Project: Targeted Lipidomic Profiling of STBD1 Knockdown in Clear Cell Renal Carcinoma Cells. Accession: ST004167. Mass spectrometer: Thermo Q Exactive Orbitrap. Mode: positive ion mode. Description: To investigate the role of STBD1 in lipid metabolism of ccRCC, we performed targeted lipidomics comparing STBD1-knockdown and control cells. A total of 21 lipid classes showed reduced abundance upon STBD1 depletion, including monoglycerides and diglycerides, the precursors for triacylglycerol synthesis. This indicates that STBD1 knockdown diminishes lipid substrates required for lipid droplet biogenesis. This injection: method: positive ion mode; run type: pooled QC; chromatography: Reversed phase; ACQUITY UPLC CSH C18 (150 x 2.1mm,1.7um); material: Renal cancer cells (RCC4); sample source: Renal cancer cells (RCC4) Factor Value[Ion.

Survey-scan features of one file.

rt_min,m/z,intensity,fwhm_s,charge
15.92,878.8171,2.2e5,6,1
15.92,523.4724,2.1e5,8,1
15.92,837.7738,2.1e5,5,1
15.92,549.4884,2.1e5,18,-
15.92,864.8015,2.1e5,6,1
15.92,852.8022,1.5e5,10,-
15.92,627.5352,1.3e5,10,1
15.92,1499.0701,9.8e4,11,1
15.92,890.8167,9.6e4,10,-
15.92,1030.9005,8.0e4,6,-
15.92,523.6013,7.0e4,93,-
15.92,228.1956,6.0e4,61,-
15.92,694.5384,6.0e4,34,-
15.92,206.1903,3.7e4,13,-
15.95,1335.3495,3.4e5,5,-
15.95,1096.9100,3.3e5,6,1
15.95,589.5194,2.3e5,9,1
15.95,836.7707,2.3e5,8,-
15.95,815.6534,2.3e5,6,1
15.95,789.8529,1.9e5,5,1
15.95,521.4565,1.8e5,6,-
15.95,998.8168,1.7e5,8,1
15.95,862.7866,1.7e5,8,1
15.95,1074.9268,1.6e5,6,-
15.95,917.7427,1.3e5,14,1
15.95,904.8318,9.4e4,11,1
15.95,1444.0274,9.4e4,10,-
15.95,1024.8336,7.8e4,8,-
15.95,1466.0096,6.9e4,10,1
15.95,1003.7726,6.6e4,16,1
15.95,278.8928,5.9e4,19,-
15.95,279.1588,5.4e4,56,-
15.95,392.2875,5.1e4,28,-
15.95,786.6012,5.1e4,24,-
15.95,1487.9888,4.5e4,16,-
15.95,352.8972,4.4e4,13,-
15.95,265.1795,3.8e4,27,-
15.95,1436.0420,3.7e4,11,-
15.97,1392.4022,5.9e5,6,1
15.97,901.7260,5.7e5,13,1
15.97,1391.4020,3.9e5,6,-
15.97,841.6691,2.1e5,8,1
15.97,1461.0542,1.2e5,17,1
15.97,917.6998,6.4e4,19,1
15.97,628.4997,5.3e4,27,-
15.97,253.1795,3.9e4,13,-
15.97,610.1849,3.7e4,93,-
16.00,867.6845,1.3e5,10,1
16.00,931.8522,6.8e4,13,-
16.00,889.8067,6.0e4,8,-
16.05,719.5740,8.8e5,6,-
16.05,714.6190,5.9e5,5,-
16.05,884.7712,1.8e5,8,1
16.05,915.7418,1.2e5,10,1
16.05,893.7012,1.1e5,11,-
16.05,736.5496,1.0e5,10,-
16.05,942.8478,9.7e4,6,-
16.05,440.2169,5.4e4,72,-
16.08,1458.0440,5.8e5,8,1
16.08,1423.0390,4.8e5,8,1
16.08,1449.0542,4.3e5,8,1
16.08,910.7865,3.5e5,8,1
16.08,1406.0126,3.2e5,8,1
16.08,1432.0271,3.2e5,8,1
16.08,352.1083,2.4e5,180,-
16.08,1427.9945,2.2e5,10,1
16.08,914.8210,1.5e5,6,1
16.08,937.8061,1.4e5,8,-
16.08,1502.0055,1.2e5,13,1
16.08,1006.8812,1.1e5,17,-
16.08,990.8475,1.0e5,8,-
16.08,425.1976,9.9e4,148,-
16.08,384.3472,9.9e4,83,-
16.08,956.8640,9.6e4,8,-
16.08,916.8327,9.2e4,10,-
16.08,452.3946,8.5e4,55,-
16.08,1379.9990,7.3e4,9,-
16.08,1471.9591,7.3e4,10,-
16.08,488.3012,6.1e4,32,-
16.08,941.7576,5.7e4,13,1
16.08,680.4807,5.3e4,43,-
16.08,272.9695,5.3e4,61,-
16.08,503.3199,4.9e4,14,-
16.11,1475.0696,6.1e5,10,1
16.11,953.7577,5.8e5,6,1
16.11,787.6790,4.3e5,10,1
16.11,1000.8328,3.7e5,6,1
16.11,974.8173,3.0e5,17,-
16.11,975.8201,3.0e5,11,-
16.11,1480.0259,2.8e5,11,1
16.11,1454.0089,2.2e5,13,1
16.11,1027.8521,1.8e5,8,-
16.11,964.8317,1.5e5,11,-
16.11,1005.7886,1.5e5,8,1
16.11,1026.8486,1.4e5,8,-
16.11,943.7154,1.2e5,6,-
16.11,1523.9906,7.8e4,11,1
16.11,1450.9782,7.1e4,14,-
16.11,1498.9777,7.0e4,11,-
16.11,866.8177,6.2e4,6,-
